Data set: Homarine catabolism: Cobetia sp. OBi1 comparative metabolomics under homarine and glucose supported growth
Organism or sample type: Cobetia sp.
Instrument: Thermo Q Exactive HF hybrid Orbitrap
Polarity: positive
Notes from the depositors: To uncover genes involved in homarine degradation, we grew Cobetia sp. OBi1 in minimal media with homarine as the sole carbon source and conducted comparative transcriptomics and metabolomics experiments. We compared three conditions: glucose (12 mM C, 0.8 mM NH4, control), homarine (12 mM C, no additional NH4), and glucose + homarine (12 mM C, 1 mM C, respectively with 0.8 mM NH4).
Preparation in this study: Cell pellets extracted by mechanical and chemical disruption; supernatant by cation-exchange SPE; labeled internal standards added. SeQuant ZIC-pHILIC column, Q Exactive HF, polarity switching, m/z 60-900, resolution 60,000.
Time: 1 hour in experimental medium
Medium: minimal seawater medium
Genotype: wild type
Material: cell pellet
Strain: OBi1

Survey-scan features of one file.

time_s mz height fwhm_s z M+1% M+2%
431 552.871 1.2e4 51 - - -
431 100.040 1.1e4 6 - - -
431 244.191 1.1e4 35 - - -
431 190.957 1.1e4 40 - - -
431 436.342 9.9e3 41 - - -
431 79.990 8.5e3 7 - - -
432 145.985 7.3e4 95 - - -
432 162.009 5.7e4 87 - - -
432 111.067 4.8e4 124 - - -
432 99.092 3.1e4 149 - - -
432 166.059 2.0e4 20 - - -
432 144.138 1.8e4 32 - - -
432 382.130 1.6e4 44 - - -
432 128.082 1.6e4 27 - - -
432 126.128 1.4e4 34 - - -
432 216.067 1.3e4 23 - - -
432 213.093 1.3e4 15 - - -
432 124.039 1.1e4 25 - - -
433 181.138 3.4e4 15 - - -
433 164.007 2.7e4 70 - - -
433 91.051 2.7e4 65 - - -
433 260.107 1.5e4 16 - - -
433 126.066 1.4e4 41 - - -
433 165.139 1.3e4 24 - - -
433 144.928 1.2e4 23 - - -
433 234.918 1.1e4 22 - - -
433 183.169 9.6e3 28 - - -
433 536.166 9.2e3 11 - - -
434 89.080 7.0e4 147 - - -
434 180.882 3.4e4 8 - - -
434 103.087 2.7e4 81 - - -
434 173.129 1.4e4 18 - - -
434 186.953 1.3e4 48 - - -
434 681.484 9.9e3 5 - - -
435 105.043 9.7e4 47 - - -
435 75.056 4.9e4 77 - - -
435 108.927 3.2e4 17 - - -
435 156.102 1.6e4 99 - - -
435 92.071 1.3e4 43 - - -
436 103.956 3.2e4 55 - - -
